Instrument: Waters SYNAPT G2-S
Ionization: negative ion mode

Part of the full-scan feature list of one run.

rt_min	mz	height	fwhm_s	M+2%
5.52	178.9785	2.7e2	61	-
5.52	326.9054	2.6e2	60	-
5.52	258.9162	2.0e2	20	-
5.58	273.8914	1.9e2	21	-
5.58	468.8999	1.8e2	28	-
5.66	161.9256	3.5e2	68	-
5.66	162.8934	3.5e2	109	-
5.66	306.9187	2.4e2	40	-
5.66	148.8999	2.3e2	196	-
5.66	534.8419	1.7e2	64	-
5.72	265.8283	2.8e2	181	-
5.72	262.8589	1.6e2	33	-
5.77	181.9744	4.5e2	32	-
5.77	465.8462	4.0e2	32	-
5.77	175.9595	3.4e2	40	-
5.77	604.3639	2.2e2	41	-
5.77	178.9487	1.9e2	28	-
5.85	740.4109	2.3e2	25	-
5.91	697.3584	5.1e2	32	-
5.91	240.9084	4.8e2	28	-
5.91	600.3263	3.2e2	21	-
5.91	683.3451	3.0e2	17	-
5.91	150.0017	3.0e2	33	-
5.99	713.3530	5.6e2	25	-
5.99	206.8978	3.9e2	138	-
5.99	200.8807	3.3e2	200	-
5.99	192.9291	2.8e2	32	-
6.05	802.4882	7.0e2	24	-
6.05	808.4789	6.3e2	25	-
6.05	723.3773	5.7e2	17	-
6.05	816.5475	5.7e2	17	-
6.05	171.1034	4.8e2	17	-
6.05	715.3680	4.8e2	17	-
6.05	726.3958	4.6e2	29	-
6.05	732.3764	4.6e2	17	-
6.05	815.5267	3.9e2	54	-
6.05	824.4756	3.2e2	32	-
6.13	829.5055	6.1e2	20	-
6.13	810.4934	5.0e2	32	-
6.13	844.5726	4.5e2	66	-
6.13	652.3490	2.7e2	45	-
6.13	690.3658	2.2e2	28	-
6.13	635.3419	2.0e2	28	-
6.19	794.4991	7.1e2	29	-
6.19	842.5573	6.4e2	29	-
6.19	775.5304	4.7e2	15	-
6.19	840.5421	4.4e2	45	-
6.19	799.5339	4.0e2	57	-
6.19	812.4373	3.2e2	81	-
6.19	187.1334	1.9e2	25	-
6.19	419.2582	1.9e2	44	-
6.25	772.5167	5.8e2	32	-
6.25	778.5037	5.4e2	42	-
6.25	822.4811	5.4e2	20	-
6.25	746.5007	5.1e2	37	-
6.25	773.5191	4.6e2	20	-
6.25	756.5190	4.3e2	29	-
6.25	836.5070	3.1e2	32	-
6.25	613.3378	2.6e2	37	-
6.25	648.3547	2.2e2	25	-
6.33	822.5296	6.1e2	98	-
6.33	840.5108	4.5e2	44	-
6.33	843.5880	2.9e2	25	-
6.39	779.5068	5.5e2	42	-
6.39	715.5747	4.6e2	32	-
6.39	758.5354	3.5e2	41	-
6.39	774.5038	3.1e2	24	-
6.39	166.9815	2.6e2	37	-
6.47	844.5234	5.9e2	41	-
6.47	838.4372	5.4e2	98	-
6.47	840.4536	5.4e2	29	-
6.47	806.5359	4.3e2	24	-
6.47	751.5430	4.1e2	32	-
6.47	688.4933	3.8e2	41	-
6.47	178.0505	3.1e2	62	-
6.53	777.5271	6.4e2	34	-
6.53	846.4757	5.3e2	140	-
6.53	804.5210	3.6e2	37	-
6.53	588.8969	2.9e2	44	-
6.53	187.0972	2.8e2	45	-
6.53	638.3309	2.7e2	49	-
6.61	842.5246	6.4e2	57	-
6.61	810.5695	4.2e2	71	-
6.61	664.3504	3.7e2	20	-
6.61	846.5276	2.8e2	29	-
6.61	816.5167	2.7e2	37	-
6.61	770.5003	2.3e2	49	-
6.67	820.5777	6.3e2	44	-
6.67	797.5891	3.1e2	20	-
6.72	199.0907	4.9e2	115	-
6.72	817.5749	4.5e2	66	-
6.72	440.2263	4.4e2	37	-
6.72	803.4766	2.5e2	37	-
6.81	756.5554	6.7e2	53	-
6.81	814.4345	4.4e2	86	-
6.86	821.5178	5.5e2	78	-
6.95	405.1938	6.3e2	45	-
6.95	847.4839	4.5e2	66	-
6.95	342.8731	4.0e2	86	-
6.95	846.5489	3.2e2	29	-
6.95	844.6017	3.1e2	32	-
7.00	192.0827	5.4e2	90	-
7.00	652.3504	4.6e2	32	-
7.00	812.5053	4.2e2	49	-
7.00	797.5178	3.8e2	106	-
7.00	700.5322	3.5e2	44	-
7.00	178.0662	3.2e2	32	-
7.00	821.5888	2.8e2	32	-
7.08	818.5931	5.2e2	73	-
7.08	843.6600	3.6e2	41	-
7.08	779.4889	3.5e2	25	-
7.08	839.5606	3.4e2	41	-
7.14	100.9326	6.1e2	41	-
7.14	798.4816	5.0e2	49	-
7.14	789.9772	4.3e2	49	-
7.14	750.5090	4.3e2	53	-
7.14	844.5076	4.1e2	34	-
7.14	639.2785	3.9e2	29	-
7.20	797.4710	5.4e2	132	-
7.20	501.2858	4.6e2	29	-
7.20	817.5580	4.5e2	83	-
7.20	750.9420	4.5e2	86	-
7.28	838.5434	6.7e2	57	-
7.28	624.3165	6.6e2	90	-
7.28	712.4086	4.2e2	34	-
7.28	702.9004	3.7e2	46	-
7.28	307.2212	3.6e2	34	-
7.34	816.5773	6.1e2	111	-
7.34	393.1945	5.3e2	29	-
7.34	665.2984	4.1e2	54	-
7.34	786.5327	4.0e2	57	-
7.34	154.9471	3.6e2	143	-
7.34	676.3485	2.8e2	37	-
7.42	807.5937	6.0e2	83	-
7.42	213.1494	5.8e2	37	-
7.42	325.2028	5.2e2	29	-
7.42	555.2833	3.8e2	24	-
7.42	724.5000	3.6e2	53	-
7.42	828.5151	3.3e2	29	-
7.48	843.4679	6.9e2	160	-
7.48	710.3923	6.3e2	46	-
7.48	795.4588	5.7e2	53	-
7.48	585.3076	5.2e2	54	-
7.48	660.3541	5.1e2	29	-
7.48	635.3464	3.1e2	41	-
7.56	820.5898	6.7e2	74	-
7.56	261.1502	5.9e2	41	-
7.56	779.4648	5.6e2	37	-
7.56	771.3926	5.6e2	37	-
7.56	754.5379	3.7e2	74	-
7.62	773.5921	6.7e2	83	-
7.62	816.5684	6.3e2	46	-
7.62	726.5442	5.0e2	132	-
7.62	710.9104	4.9e2	66	-
7.68	645.3302	6.2e2	66	-
7.68	709.4032	6.2e2	95	-
7.68	644.3227	6.2e2	75	-
7.68	118.9267	6.2e2	86	-
7.68	763.4480	5.5e2	136	-
7.68	824.5051	5.4e2	99	-
7.68	695.4037	4.3e2	49	-
7.68	698.3626	3.7e2	61	-
7.68	774.5201	3.2e2	49	-
7.76	751.2691	6.8e2	17	-
7.76	717.3999	6.0e2	37	-
7.76	703.3948	5.7e2	49	-
7.76	847.6850	4.8e2	95	-
7.76	727.4352	4.2e2	32	-
7.82	241.0116	6.3e2	22	-
7.82	788.9646	5.6e2	24	-
7.82	698.2395	5.0e2	20	-
7.82	152.9957	4.8e2	20	-
7.82	649.3541	4.8e2	70	-
7.90	636.3524	4.4e2	143	-
7.90	839.4286	3.8e2	78	-
7.96	263.1660	6.8e2	44	-
7.96	417.2118	6.6e2	32	-
7.96	776.5634	6.3e2	54	-
7.96	786.5255	5.9e2	74	-
7.96	716.3858	3.9e2	46	-
7.96	712.4026	3.8e2	41	-
7.96	699.3869	3.3e2	25	-
8.04	391.2533	6.8e2	29	-
8.04	640.3437	6.5e2	58	-
8.04	353.1802	6.5e2	20	-
8.04	820.5780	5.5e2	54	-
8.04	421.2252	4.9e2	58	-
8.04	652.3483	4.5e2	63	-
8.04	596.3211	4.3e2	71	-
8.04	794.5005	3.3e2	32	-
8.10	784.4976	6.2e2	41	-
8.10	786.9536	4.5e2	44	-
8.10	504.1957	4.2e2	37	-
8.10	642.3510	4.2e2	25	-
8.16	798.6027	7.0e2	128	-
8.16	718.4034	6.9e2	46	-
8.16	299.1091	6.7e2	41	-
8.16	663.3450	6.0e2	20	-
8.16	294.1826	4.9e2	50	-
8.24	739.3698	6.4e2	83	-
8.24	782.5658	5.7e2	29	-
8.24	795.6408	4.2e2	127	-
8.39	758.4990	7.1e2	124	-
8.39	779.9629	3.6e2	71	-
8.45	724.5018	6.6e2	107	-
8.45	785.5156	6.3e2	165	-
8.45	627.3503	5.6e2	58	-
8.45	555.2726	4.7e2	25	-
8.59	712.4019	6.5e2	34	-
8.59	704.3820	5.8e2	33	-
8.59	774.5472	5.8e2	83	-
8.59	822.5274	4.6e2	36	-
8.73	796.4651	5.1e2	140	-
8.79	848.4948	6.6e2	49	-
8.79	697.4781	5.9e2	24	-
8.87	718.3987	6.4e2	29	-
8.87	345.1301	6.4e2	24	-
8.87	778.4543	5.8e2	74	-
8.87	779.4626	4.9e2	58	-
8.93	416.3207	6.8e2	17	-
8.93	569.3097	5.4e2	29	-
8.93	797.4705	5.2e2	16	-
9.01	786.6597	6.7e2	141	-
9.01	722.4854	6.5e2	65	-
9.01	746.4262	5.5e2	33	-
9.01	829.5792	5.3e2	25	-
9.01	668.6209	5.0e2	54	-
9.07	745.4817	5.9e2	54	-
9.07	722.3903	5.2e2	16	-
9.13	838.5358	4.4e2	36	-
9.21	843.4903	7.1e2	37	-
9.21	496.2700	5.5e2	29	-
9.21	774.5330	5.1e2	58	-
9.27	787.4635	7.0e2	46	-
9.27	834.6250	6.5e2	40	-
9.27	786.4597	4.9e2	49	-
9.41	834.4798	6.4e2	44	-
9.49	803.5151	6.9e2	41	-
9.49	795.6388	6.6e2	66	-
9.49	791.5109	6.4e2	33	-
9.49	782.5687	5.3e2	32	-
9.49	746.4933	5.1e2	29	-
9.49	752.5215	4.8e2	28	-
9.55	810.4902	6.8e2	20	-
9.55	725.5096	4.4e2	29	-
9.61	842.5170	5.7e2	36	-
9.69	805.5776	5.9e2	36	-
9.75	335.1893	7.1e2	28	-
9.75	213.0161	6.6e2	28	-
9.75	478.1956	6.5e2	12	-
9.75	449.3128	6.2e2	32	-
9.75	102.9317	4.1e2	32	-
9.75	641.4254	2.6e2	23	-
9.75	325.1659	2.5e2	23	-
9.83	187.0078	4.6e2	53	-
9.83	843.5238	4.5e2	28	-
9.83	321.2277	4.0e2	36	-
9.83	754.4695	3.7e2	25	-
9.83	820.6087	3.3e2	32	-
9.83	141.9237	2.8e2	52	-
9.88	838.5607	6.9e2	28	-
9.88	832.5360	5.6e2	32	-
9.88	752.5503	5.4e2	25	-
9.88	507.2728	4.5e2	33	-
9.88	477.3029	3.2e2	20	-
9.88	805.6436	3.1e2	20	-
9.96	762.4797	7.0e2	40	-
9.96	311.8999	6.4e2	28	-
9.96	311.5819	6.2e2	23	-
9.96	311.7568	5.8e2	52	-
9.96	467.3214	5.0e2	52	-
9.96	479.0842	4.8e2	20	-
9.96	311.5244	4.7e2	20	-
9.96	225.0599	4.6e2	23	-
9.96	311.6835	4.5e2	28	-
9.96	311.5545	4.4e2	16	-
9.96	195.0131	3.6e2	28	-
9.96	149.9951	2.2e2	36	-
10.02	311.8861	7.0e2	28	-
10.02	395.1308	6.2e2	23	-
10.02	170.0046	5.7e2	20	-
10.02	311.4121	5.3e2	20	-
10.02	144.9234	5.2e2	32	-
10.02	645.3301	5.0e2	20	-
10.02	311.8413	4.8e2	40	-
10.02	447.1450	3.9e2	25	-
10.02	311.4436	3.5e2	20	-
10.02	311.9330	3.2e2	20	-
10.08	311.7075	6.3e2	32	-
10.08	239.0745	6.2e2	41	-
10.08	818.5642	6.0e2	16	-
10.08	483.2131	4.8e2	23	-
10.08	170.9403	4.4e2	28	-
10.08	311.4934	3.7e2	15	-
10.08	311.3954	3.6e2	20	-
10.16	846.5266	7.1e2	48	-
10.16	311.8482	7.0e2	33	-
10.16	311.5351	4.1e2	33	-
10.16	237.0360	2.3e2	25	-
10.22	311.1408	6.7e2	32	-
10.22	473.2843	6.6e2	72	-
10.22	311.8740	6.0e2	40	-
10.22	778.5070	5.1e2	56	-
10.22	439.2756	3.7e2	45	-
10.22	842.5602	3.1e2	33	-
10.22	138.0195	2.3e2	32	-
10.22	831.5272	2.0e2	25	-
10.22	310.8033	1.8e2	16	-
10.30	311.1484	5.2e2	48	-
10.30	311.6067	2.6e2	40	-
10.30	311.2883	2.4e2	20	-
10.30	430.2267	2.1e2	28	-
10.35	239.0683	4.0e2	36	-
10.35	523.1763	3.9e2	32	-
10.43	309.1502	7.0e2	28	-
10.43	341.0044	5.6e2	35	-
10.43	493.1459	4.1e2	15	-
10.43	798.5291	3.8e2	28	-
10.43	309.9261	3.1e2	16	-
10.49	327.1401	5.1e2	28	-
10.49	839.4910	4.1e2	45	-
10.49	453.1734	2.4e2	23	-
10.55	293.2087	6.1e2	65	-
10.55	294.2004	5.7e2	41	-
10.55	373.1625	4.3e2	29	-
10.63	424.0976	6.6e2	37	-
10.63	420.8764	5.8e2	29	-
10.63	420.7408	5.6e2	36	-
10.63	311.7950	5.3e2	24	-
10.63	420.9941	5.2e2	22	-
10.63	423.5797	4.7e2	45	-
10.63	424.0404	4.6e2	29	-
10.63	325.7230	4.6e2	17	-
10.63	419.3229	4.0e2	57	-
10.63	439.2182	3.4e2	32	-
10.63	409.2771	3.0e2	25	-
10.69	422.5792	6.2e2	45	-
10.69	420.9811	5.8e2	29	-
10.69	420.7143	5.1e2	40	-
10.69	325.7765	4.9e2	36	-
10.69	436.2539	4.4e2	37	-
10.69	420.9208	3.5e2	37	-
10.69	420.3574	3.0e2	33	-
10.77	424.0737	5.2e2	57	-
10.77	420.8999	5.0e2	25	-
10.77	787.5166	4.7e2	25	-
10.77	420.8035	4.5e2	25	-
10.77	424.7909	4.2e2	25	-
10.77	423.8757	3.9e2	45	-
10.77	351.2214	3.3e2	29	-
10.83	420.7043	6.1e2	33	-
10.83	424.3011	5.2e2	25	-
10.97	213.0155	6.6e2	84	-
11.03	421.3411	6.0e2	57	-
11.03	423.9472	5.2e2	12	-
11.03	423.8601	3.9e2	48	-
11.03	568.9671	3.6e2	17	-
11.03	421.0864	2.4e2	20	-
11.03	423.6571	2.1e2	17	-
11.11	422.5266	6.0e2	40	-
11.11	335.1918	5.6e2	28	-
11.11	293.7266	4.8e2	28	-
11.11	423.4574	4.1e2	13	-
11.11	422.5714	4.0e2	23	-
11.11	197.9926	2.2e2	48	-
11.16	816.5233	2.7e2	32	-
11.24	421.5780	6.2e2	53	-
11.44	766.5126	6.0e2	40	-
11.44	792.5291	4.3e2	44	-
11.44	491.3582	3.1e2	39	-
11.49	840.5774	4.5e2	12	-
11.57	421.9821	6.9e2	20	-
11.57	791.5153	4.6e2	44	-
11.63	747.5169	4.8e2	35	-
11.63	187.0074	2.7e2	59	-
11.63	772.5257	2.0e2	43	-
11.71	832.5091	3.2e2	16	-
11.71	329.1870	1.9e2	28	-
11.76	776.5243	4.7e2	36	-
11.76	748.5274	4.4e2	39	-
11.76	134.8947	4.0e2	16	-
11.76	412.2542	3.9e2	31	-
11.76	724.5087	2.5e2	23	-
11.76	842.5931	2.3e2	28	-
11.76	119.0502	1.8e2	28	-
11.76	405.3057	1.6e2	28	-
11.76	377.2745	1.6e2	24	-
11.84	752.5275	7.0e2	28	-
11.84	349.2046	4.4e2	24	-
11.84	723.5188	3.9e2	28	-
11.84	489.1511	3.4e2	33	-
11.84	250.1454	2.3e2	64	-
11.84	817.5198	2.1e2	36	-
11.90	803.5101	6.6e2	36	-
11.90	333.2469	2.3e2	24	-
11.90	782.5034	1.1e2	24	-
11.96	672.4706	5.8e2	28	-
11.96	748.5044	4.4e2	52	-
11.96	817.5642	4.4e2	15	-
11.96	491.1465	2.5e2	24	-
